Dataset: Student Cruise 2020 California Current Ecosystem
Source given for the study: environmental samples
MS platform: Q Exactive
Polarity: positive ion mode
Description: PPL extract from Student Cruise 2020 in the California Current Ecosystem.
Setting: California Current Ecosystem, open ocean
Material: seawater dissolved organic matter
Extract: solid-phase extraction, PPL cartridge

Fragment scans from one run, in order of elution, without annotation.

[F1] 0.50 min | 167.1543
84.9603, 100 / 102.9707, 26 / 120.9811, 15 / 143.9970, 6 / 167.1543, 99

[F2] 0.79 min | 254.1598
85.0292, 39 / 97.0288, 71 / 99.0446, 34 / 120.0382, 33 / 127.0394, 87 /
169.0499, 33 / 181.9968, 28 / 187.0603, 65 / 208.0146, 42 / 236.1648, 100

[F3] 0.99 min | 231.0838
83.0499, 1 / 84.0449, 1 / 86.0970, 1 / 93.0706, 1 / 96.0449, 1 /
111.0445, 1 / 112.0758, 1 / 112.0874, 2 / 126.0554, 1 / 130.0869, 1 /
140.0707, 1 / 167.0821, 2 / 186.0916, 1 / 195.0767, 2 / 199.0574, 1 /
213.1033, 1 / 213.1241, 2 / 231.0843, 100

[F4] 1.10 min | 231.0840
83.0497, 4 / 84.0453, 2 / 86.0607, 3 / 86.0970, 3 / 95.0497, 3 /
99.0442, 2 / 111.0446, 4 / 130.0868, 5 / 140.0708, 4 / 144.0816, 2 /
171.1144, 3 / 183.0882, 2 / 186.1279, 3 / 189.1240, 3 / 200.1149, 3 /
213.1243, 3 / 214.1232, 4 / 231.0844, 100

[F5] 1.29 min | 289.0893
81.0708, 1 / 84.0450, 1 / 86.0965, 1 / 90.9772, 2 / 95.0499, 1 /
152.0700, 1 / 169.0997, 1 / 183.1176, 1 / 183.1974, 1 / 231.1165, 1 /
234.9319, 1 / 243.1410, 1 / 244.0741, 1 / 258.2122, 1 / 271.1423, 2 /
277.0821, 1 / 289.0896, 100

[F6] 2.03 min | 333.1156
83.0495, 1 / 86.0967, 1 / 95.0491, 1 / 95.0856, 1 / 109.0649, 1 /
111.0446, 2 / 125.0598, 2 / 130.0872, 1 / 167.0699, 1 / 187.0577, 2 /
241.1207, 2 / 269.1520, 1 / 301.1432, 1 / 315.1333, 1 / 315.1710, 1 /
316.1272, 1 / 328.1636, 1 / 333.1147, 100

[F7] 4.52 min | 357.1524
81.0705, 5 / 93.0704, 6 / 95.0498, 6 / 105.0701, 7 / 109.0653, 8 /
123.0808, 5 / 137.0602, 5 / 145.1016, 5 / 167.0704, 5 / 173.0968, 6 /
251.1334, 5 / 276.1299, 7 / 304.1248, 6 / 304.1609, 7 / 322.1354, 14 /
322.1706, 6 / 340.1441, 13 / 357.1506, 100

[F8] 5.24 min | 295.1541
81.0706, 71 / 84.0814, 74 / 95.0497, 50 / 103.0759, 46 / 109.0654, 48 /
119.0860, 55 / 133.1015, 61 / 161.0963, 55 / 171.1172, 52 / 175.1115, 45 /
189.1275, 48 / 217.1220, 65 / 231.1378, 51 / 250.1441, 57 / 259.1334, 53 /
263.1394, 50 / 277.1457, 100 / 278.1385, 70

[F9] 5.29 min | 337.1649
109.0653, 45 / 121.1015, 48 / 124.0758, 40 / 145.1009, 43 / 171.1169, 46 /
185.1328, 37 / 213.1278, 42 / 231.1364, 46 / 245.1526, 44 / 255.1371, 44 /
259.1342, 45 / 263.1400, 40 / 273.1495, 59 / 291.1607, 49 / 301.1445, 58 /
305.1489, 72 / 319.1569, 100 / 320.1507, 83

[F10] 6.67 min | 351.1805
93.0705, 29 / 95.0497, 29 / 107.0859, 32 / 119.0856, 27 / 123.0809, 26 /
135.0805, 27 / 145.1016, 28 / 153.0546, 40 / 157.1012, 27 / 171.1169, 27 /
185.1325, 27 / 255.1378, 28 / 273.1489, 34 / 287.1651, 32 / 315.1595, 36 /
333.1707, 60 / 334.1698, 28 / 351.1837, 100

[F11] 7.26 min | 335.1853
81.0705, 36 / 84.0814, 33 / 93.0703, 27 / 107.0859, 29 / 109.0652, 34 /
119.0860, 30 / 141.0910, 42 / 159.1171, 33 / 229.1223, 28 / 243.1377, 27 /
257.1173, 28 / 257.1533, 40 / 271.1691, 34 / 289.1802, 33 / 299.1646, 38 /
317.1388, 28 / 317.1752, 64 / 335.1856, 100

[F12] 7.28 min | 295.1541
107.0860, 53 / 131.0858, 42 / 133.1014, 41 / 153.0912, 46 / 161.0962, 39 /
175.1122, 49 / 177.0911, 88 / 189.1275, 46 / 203.1066, 79 / 205.0861, 59 /
217.1225, 70 / 221.1169, 65 / 231.1381, 40 / 235.1329, 63 / 237.1122, 59 /
263.1287, 57 / 277.1440, 63 / 295.1533, 100

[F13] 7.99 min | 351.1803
81.0705, 43 / 93.0704, 45 / 109.0653, 47 / 133.1012, 44 / 145.1015, 45 /
157.1008, 44 / 159.1169, 43 / 161.0962, 42 / 171.1166, 45 / 185.1328, 46 /
231.1379, 48 / 245.1535, 68 / 255.1386, 57 / 273.1488, 87 / 301.1436, 60 /
319.1545, 69 / 333.1697, 100 / 351.1786, 77

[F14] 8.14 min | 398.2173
86.0970, 88 / 93.0705, 35 / 95.0860, 38 / 107.0860, 35 / 184.0734, 60 /
229.1226, 36 / 243.1384, 43 / 257.1537, 47 / 285.1487, 49 / 289.1437, 48 /
303.1594, 72 / 321.1697, 59 / 331.1541, 72 / 335.1859, 54 / 345.1697, 57 /
349.1648, 94 / 363.1806, 100 / 381.1909, 89

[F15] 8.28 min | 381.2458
81.0705, 24 / 93.0704, 19 / 95.0862, 20 / 105.0705, 17 / 107.0859, 16 /
109.0652, 16 / 109.1018, 14 / 119.0859, 17 / 121.0651, 15 / 121.1015, 18 /
133.1013, 17 / 145.1015, 15 / 159.1171, 17 / 177.1280, 14 / 303.1605, 14 /
346.1733, 13 / 364.1820, 14 / 381.2474, 100

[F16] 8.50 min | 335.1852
93.0704, 51 / 95.0860, 44 / 107.0860, 53 / 119.0857, 44 / 121.0651, 86 /
159.1169, 42 / 171.1169, 42 / 197.1328, 46 / 215.1434, 42 / 257.1540, 65 /
299.1645, 44 / 299.2012, 42 / 303.1596, 69 / 316.2271, 73 / 316.7290, 100 /
317.1746, 76 / 317.2115, 47 / 335.1841, 96

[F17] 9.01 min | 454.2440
93.0705, 46 / 95.0862, 46 / 105.0702, 48 / 107.0857, 48 / 119.0858, 44 /
121.1014, 48 / 133.1015, 49 / 145.1013, 43 / 176.0708, 52 / 299.1648, 46 /
303.1592, 66 / 359.1859, 74 / 387.1771, 71 / 405.1904, 93 / 416.2709, 75 /
418.2689, 100 / 419.2038, 68 / 437.2188, 47

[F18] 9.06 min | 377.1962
93.0705, 35 / 107.0860, 44 / 119.0858, 41 / 133.1013, 37 / 135.0807, 38 /
157.1015, 41 / 173.0962, 33 / 225.1275, 33 / 239.1433, 38 / 271.1696, 33 /
281.1542, 35 / 285.1469, 34 / 299.1649, 72 / 317.1762, 34 / 327.1600, 51 /
345.1718, 43 / 359.1839, 45 / 377.1914, 100

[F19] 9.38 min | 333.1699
81.0705, 55 / 95.0861, 43 / 107.0859, 70 / 119.0858, 51 / 121.1013, 41 /
133.1012, 41 / 135.0808, 40 / 145.1013, 48 / 157.1013, 47 / 159.1167, 47 /
171.1170, 48 / 213.1275, 40 / 227.1434, 40 / 255.1377, 47 / 273.1489, 48 /
301.1440, 46 / 315.1958, 71 / 333.1686, 100

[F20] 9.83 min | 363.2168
81.0705, 42 / 93.0704, 42 / 95.0861, 49 / 105.0703, 46 / 107.0859, 52 /
119.0858, 57 / 121.1014, 44 / 133.1011, 48 / 145.1012, 44 / 157.1014, 48 /
159.1169, 43 / 175.1121, 46 / 271.1690, 44 / 285.1851, 59 / 313.1794, 100 /
331.1907, 64 / 345.2070, 73 / 363.2206, 55

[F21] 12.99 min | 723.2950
95.0863, 5 / 109.1020, 4 / 150.9582, 7 / 314.9089, 5 / 555.3996, 5 /
569.4146, 14 / 573.3679, 5 / 584.5959, 4 / 591.3793, 8 / 605.3947, 92 /
607.3909, 23 / 627.3571, 7 / 629.3531, 6 / 641.3723, 100 / 643.3686, 66 /
723.2926, 24
